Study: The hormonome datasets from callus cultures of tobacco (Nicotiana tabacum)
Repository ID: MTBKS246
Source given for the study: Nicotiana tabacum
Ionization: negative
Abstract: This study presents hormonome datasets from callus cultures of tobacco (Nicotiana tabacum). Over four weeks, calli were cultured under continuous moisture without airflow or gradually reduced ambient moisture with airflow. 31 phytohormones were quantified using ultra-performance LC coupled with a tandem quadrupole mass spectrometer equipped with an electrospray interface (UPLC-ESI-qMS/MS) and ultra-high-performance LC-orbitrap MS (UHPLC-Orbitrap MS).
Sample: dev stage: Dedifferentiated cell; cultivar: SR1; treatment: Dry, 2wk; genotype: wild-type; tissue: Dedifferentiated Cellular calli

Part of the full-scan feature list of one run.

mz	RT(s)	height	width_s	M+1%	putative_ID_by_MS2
291.124	407	1.5e3	6	-
290.988	410	1.6e3	11	-
291.096	412	4.4e5	5	-
289.002	412	6.9e3	4	-
289.112	412	1.7e3	4	-
289.154	412	1.4e3	3	-
291.145	414	9.5e4	6	-
289.157	414	2.3e3	3	-
289.104	416	3.5e3	8	-
291.109	416	3.0e4	8	-
289.049	416	2.6e3	14	-
291.181	420	5.6e4	8	-
289.157	420	1.9e3	6	-
291.052	423	4.4e3	17	-
291.173	423	1.7e3	2	-
290.988	423	1.6e3	6	-
291.195	423	1.5e3	6	-
289.075	424	3.0e4	6	-
291.135	425	4.0e5	8	-
289.156	427	2.6e3	2	-
291.099	428	4.8e4	6	-
291.091	430	1.4e5	7	-
289.166	431	2.0e5	11	-
291.066	432	5.7e3	7	-
291.009	432	3.2e3	5	-
289.062	434	3.3e4	33	-
291.099	436	3.7e4	7	-
289.102	439	7.6e3	5	-
289.083	440	2.6e4	5	-
291.127	440	2.4e3	4	-
290.987	441	1.4e3	3	-
289.120	442	7.5e4	4	-
289.093	443	1.3e5	5	-
291.160	443	2.1e3	9	-
289.036	444	3.0e3	4	-
289.166	449	2.5e5	5	-
291.091	449	2.1e5	4	-
289.129	449	2.6e5	5	-
137.052	451	7.0e3	4	-
137.044	451	2.0e3	3	-
137.061	452	3.6e3	16	-
141.056	452	2.6e4	10	-
137.036	452	3.1e3	3	-
137.004	452	2.2e3	24	-
141.092	453	1.2e4	8	-
137.020	453	2.3e3	2	-
141.023	455	7.4e2	3	-
141.002	455	5.9e2	4	-
136.991	457	2.0e3	24	-
141.017	458	3.5e4	30	-
137.020	459	3.3e4	6	-
140.986	459	3.6e4	2	-
141.050	463	1.5e4	9	-
137.097	465	1.2e3	7	-
137.031	466	9.7e2	2	-
140.986	467	3.8e4	4	-
137.024	469	3.4e5	15	-
141.019	472	2.1e4	39	-
137.024	472	3.4e5	3	-
141.092	473	1.3e4	10	-
140.986	473	3.4e4	4	-
137.035	475	2.6e3	2	-
140.986	477	3.2e4	5	-
141.044	478	4.8e3	3	-
136.974	478	1.4e3	4	-
137.005	479	1.8e3	2	-
141.050	480	9.4e5	8	-
137.017	481	6.4e3	3	-
141.044	482	5.8e3	6	-
141.060	482	1.3e3	4	-
137.019	483	2.5e4	3	-
137.018	483	1.2e4	6	-
137.041	483	6.6e3	3	-
141.031	483	4.1e3	2	-
137.005	483	1.3e4	4	-
141.068	483	1.2e3	4	-
137.024	485	5.0e6	9	-
140.986	486	1.4e4	4	-
137.030	486	3.8e4	5	-
137.034	486	1.0e4	4	-
137.010	487	9.3e3	3	-
137.019	487	2.6e4	2	-
137.029	487	2.4e4	4	-
137.005	487	7.5e3	2	-
137.015	487	6.3e3	4	-
137.032	488	1.2e4	4	-
137.007	488	7.5e3	3	-
137.065	488	3.6e3	3	-
140.986	489	2.0e4	3	-
137.034	492	2.5e3	2	-
137.044	493	2.1e3	3	-
137.007	493	2.4e3	2	-
140.986	494	4.2e4	6	-
137.061	494	4.5e3	9	-
137.035	494	3.2e3	2	-
137.036	496	2.7e3	6	-
137.097	496	1.9e3	5	-
141.067	497	7.8e2	8	-
136.999	500	1.4e3	5	-
137.061	501	3.0e3	21	-
137.020	501	2.2e3	3	-
140.986	502	3.7e4	8	-
141.056	502	2.0e4	17	-
137.030	503	2.2e3	5	-
137.019	503	1.7e3	3	-
137.035	504	2.6e3	4	-
140.986	504	3.9e4	8	-
136.999	505	1.0e3	6	-
141.031	507	3.7e3	6	-
137.052	507	1.8e3	8	-
137.049	508	3.3e3	6	-
137.030	511	1.5e3	4	-
140.986	511	3.5e4	3	-
136.991	511	1.9e3	9	-
137.019	512	1.4e3	2	-
137.097	513	1.4e3	7	-
141.056	513	9.8e3	4	-
137.036	513	3.3e3	15	-
137.029	514	1.3e3	3	-
137.044	514	1.6e3	5	-
140.986	516	4.0e4	7	-
141.092	516	1.6e4	8	-
141.017	517	2.8e4	28	-
137.019	519	1.7e3	3	-
136.999	519	1.3e3	10	-
141.056	520	1.3e4	6	-
137.019	520	1.1e3	3	-
137.044	520	9.4e2	3	-
140.986	520	3.3e4	3	-
137.004	521	1.7e3	11	-
349.114	524	5.6e4	5	-
347.089	524	8.8e3	6	-
347.079	524	5.3e3	5	-
347.147	526	8.6e3	6	-
347.071	529	3.3e3	3	-
349.187	529	9.0e5	5	-
347.102	531	9.7e4	6	-
349.057	532	4.2e4	8	-
349.151	532	2.6e5	23	-
347.115	533	2.4e4	8	-
347.172	535	8.1e5	13	-
347.126	539	1.0e5	5	-
349.105	539	9.7e3	16	-
347.102	540	1.0e5	5	-
349.209	541	6.5e3	4	-
347.162	542	5.6e4	10	-
349.163	542	1.9e6	5	-
347.135	548	5.1e4	23	-
347.116	550	4.6e4	8	-
349.094	552	3.0e6	5	-
349.187	553	1.3e6	5	-
349.058	554	5.8e3	4	-
347.079	555	7.5e3	10	-
349.178	557	1.3e4	6	-
347.172	558	4.0e5	13	-
347.090	562	7.6e3	5	-
349.131	564	9.1e4	6	-
347.125	564	3.3e6	5	-
349.141	565	1.9e4	6	-
347.078	566	7.6e3	4	-
349.162	568	1.6e3	2	-
347.115	569	1.7e5	4	-
349.105	569	8.0e3	5	-
179.108	573	2.1e3	4	-
179.083	574	1.0e3	4	-
178.999	575	4.3e3	91	-
174.122	577	5.5e2	2	-
179.088	577	3.1e4	7	-
179.056	579	5.4e3	27	-
174.049	580	1.4e3	10	-
179.119	582	2.6e4	5	-
174.122	583	6.9e2	2	-
174.049	585	1.8e3	12	-
174.122	586	7.5e2	3	-
179.002	588	1.4e3	5	-
174.085	590	9.4e4	6	-
174.122	591	4.3e3	6	-
178.978	592	3.9e4	44	-
179.014	594	4.2e4	14	-
174.097	596	1.2e3	3	-
179.056	599	7.6e3	61	-
174.097	599	6.1e2	2	-
173.986	599	1.2e3	5	-
179.035	604	1.9e5	10	-
174.097	604	6.4e2	3	-
174.122	606	7.9e2	3	-
179.048	607	6.2e4	7	-
179.083	610	1.6e3	10	-
174.041	611	2.2e3	40	-
179.010	613	9.2e3	25	-
179.002	613	6.9e3	6	-
179.119	617	2.2e4	6	-
174.097	619	2.1e3	9	-
174.049	622	1.9e3	37	-
173.987	623	2.9e3	7	-
174.122	623	5.7e3	6	-
179.002	624	1.6e3	6	-
179.072	626	3.8e4	10	-
179.060	627	5.4e3	5	-
179.063	627	4.0e3	6	-
173.926	629	7.0e2	2	-
178.994	630	3.4e3	81	-
179.088	635	3.5e5	9	-
174.028	636	2.0e3	7	-
174.085	638	4.4e4	8	-
174.056	642	1.7e4	7	-	C10H8NO2-
179.046	646	2.2e3	10	-
179.108	646	2.0e3	22	-
174.110	657	1.3e3	6	-
179.064	659	1.6e3	3	-
179.108	660	6.9e2	3	-
179.080	661	6.9e2	3	-
174.056	664	1.0e4	18	-
174.020	666	3.2e3	16	-
174.085	667	2.3e4	9	-
179.046	669	2.1e3	10	-
174.077	670	4.6e3	8	-
179.071	672	4.1e5	8	-
179.056	676	7.1e3	20	-
174.122	678	1.7e4	12	-
179.035	683	7.0e5	8	-
179.061	685	1.2e3	6	-
179.044	685	3.2e3	2	-
174.077	685	6.7e2	3	-
179.088	688	7.6e2	2	-
179.108	688	2.5e3	6	-
179.056	689	6.2e3	3	-
263.077	691	4.3e4	8	-
263.069	693	1.4e3	5	-
269.103	693	1.2e5	6	-
263.041	695	1.9e3	6	-
263.056	696	1.1e4	15	-
269.114	700	1.4e3	3	-
269.058	700	9.5e2	2	-
263.104	700	5.1e3	15	-
263.035	703	3.0e3	28	-
269.113	704	1.2e3	3	-
269.088	704	4.5e3	27	-
269.050	704	8.0e2	2	-
269.176	705	3.2e3	15	-
263.112	705	3.7e3	9	-
269.067	705	3.4e3	11	-
263.069	705	2.2e3	12	-
269.123	706	1.1e3	2	-
269.046	707	1.6e3	2	-
262.934	707	8.2e2	2	-
269.005	707	1.1e3	2	-
263.041	708	2.0e3	6	-
263.140	708	1.9e3	7	-
269.059	708	2.2e3	7	-
263.150	710	2.1e4	15	-
269.249	713	2.2e3	3	-
263.069	714	2.2e3	12	-
269.115	715	1.4e3	4	-
269.139	717	2.2e5	9	-
263.041	718	2.0e3	3	-
263.112	720	4.6e3	9	-
269.077	722	1.2e5	5	-
263.069	726	2.0e3	4	-
269.093	727	1.7e4	5	-
269.067	728	2.5e3	5	-
263.129	728	9.7e4	6	-
269.115	728	3.8e3	5	-
269.129	728	1.2e3	2	-
263.140	730	2.4e3	8	-
269.103	731	1.9e5	10	-
269.195	733	9.5e2	3	-
269.088	733	5.7e3	11	-
263.069	735	1.3e3	6	-
269.176	737	1.4e4	7	-
269.123	737	5.8e3	7	-
269.212	738	5.3e3	179	-
263.040	738	3.2e3	4	-
269.023	739	1.4e3	5	-
263.150	740	1.8e6	5	-
269.059	740	2.1e3	9	-
269.139	742	2.0e5	12	-
269.093	744	3.7e4	5	-
263.104	744	4.9e3	10	-
269.115	745	1.3e3	3	-
263.041	745	2.1e3	8	-
269.046	746	4.9e3	5	-
269.159	746	2.5e3	7	-
262.976	746	2.4e3	17	-
269.067	747	2.8e3	18	-
263.035	747	2.0e3	15	-
269.150	750	7.4e3	5	-
263.069	750	1.7e3	10	-
269.059	752	2.6e3	4	-
269.115	753	1.8e3	6	-
269.124	755	9.8e2	3	-
263.092	756	5.5e4	7	-
263.077	758	5.8e4	7	-
269.078	759	5.7e3	5	-
263.069	761	2.7e3	6	-
269.059	761	1.8e3	9	-
269.150	761	8.1e3	9	-
262.976	763	1.3e3	2	-
269.046	766	1.8e3	5	-
263.035	768	1.3e3	3	-
269.006	771	1.3e3	2	-
263.129	773	3.6e4	5	-
269.176	775	1.5e4	9	-
269.060	776	4.3e3	6	-
263.077	776	6.8e4	6	-
269.130	777	6.8e4	5	-
263.165	778	1.9e4	5	-
269.077	779	1.7e3	10	-
269.046	779	1.4e3	2	-
269.124	781	1.5e3	3	-
263.035	781	1.7e3	3	-
269.166	784	9.4e5	5	-
269.082	785	1.2e3	2	-
263.129	787	8.6e5	6	-
269.046	788	1.9e3	3	-
269.025	788	2.9e3	10	-
269.077	789	3.9e3	5	-
263.025	789	2.6e3	6	-
263.069	793	1.3e3	4	-
269.082	794	1.5e3	3	-
263.035	795	2.1e3	8	-
269.035	796	1.1e3	2	-
263.165	796	2.0e3	6	-
268.999	797	3.8e4	7	-
263.069	797	1.1e3	2	-
269.123	799	3.1e3	6	-
269.082	799	1.3e3	3	-
263.069	800	1.3e3	3	-
269.114	803	4.9e3	10	-
269.159	803	4.8e3	9	-
263.069	804	1.8e3	4	-
269.067	805	3.0e3	4	-
269.176	805	2.3e4	7	-
269.151	807	1.2e3	3	-
269.249	808	1.1e3	3	-
263.069	811	1.5e3	3	-
268.999	812	1.8e4	6	-
263.077	813	5.5e4	10	-
269.006	813	1.3e3	6	-
269.082	814	9.0e3	8	-
269.151	814	2.2e3	5	-
263.069	819	2.9e3	5	-
263.105	820	6.2e3	6	-
269.114	822	6.1e3	8	-
269.167	823	1.3e3	5	-
269.005	824	1.1e3	3	-
263.077	824	9.2e4	6	-
269.129	825	1.8e3	3	-
263.096	826	4.8e4	6	-
268.998	826	2.5e3	6	-
269.151	827	2.2e3	6	-
263.049	829	9.0e2	5	-
269.005	829	1.1e3	4	-
263.140	832	1.6e3	6	-
269.082	832	3.8e4	6	-
263.035	833	1.7e3	7	-
263.105	833	1.7e3	6	-
263.140	835	1.5e3	4	-
263.150	838	2.7e4	12	-
269.139	838	9.8e5	6	-
263.095	839	2.5e4	4	-
263.106	839	4.6e3	5	-
269.059	840	3.5e3	5	-
269.068	840	1.5e3	4	-
263.165	841	2.8e3	6	-
263.069	841	1.4e3	4	-
263.035	843	1.0e3	3	-
268.999	845	7.3e3	9	-
262.935	845	1.2e3	4	-
263.140	853	1.2e3	5	-
269.176	856	5.6e4	9	-
269.088	861	1.1e4	101	-
269.067	863	2.1e3	19	-
269.082	863	1.8e3	7	-
269.017	863	1.1e3	2	-
263.069	864	9.7e2	3	-
263.006	866	2.2e4	6	-
268.999	866	2.2e3	9	-
269.077	866	2.0e3	4	-
263.105	868	2.4e3	4	-
263.069	868	1.2e3	2	-
269.067	869	1.9e3	4	-
263.140	869	1.6e3	9	-
209.072	871	2.6e3	3	-
209.013	872	1.5e3	4	-
214.117	876	9.0e4	7	-
208.985	881	1.6e3	29	-
209.155	881	1.2e3	3	-
214.145	881	2.7e5	8	-
214.088	884	2.1e3	9	-
209.067	890	9.9e3	149	-
214.063	890	1.4e3	3	-
214.150	891	2.7e3	7	-
209.057	891	1.4e3	15	-
214.117	892	1.8e4	8	-
209.014	893	1.3e3	6	-
209.101	894	9.2e3	7	-
209.056	895	1.2e3	3	-
209.155	896	1.6e3	14	-
214.109	897	8.5e3	10	-
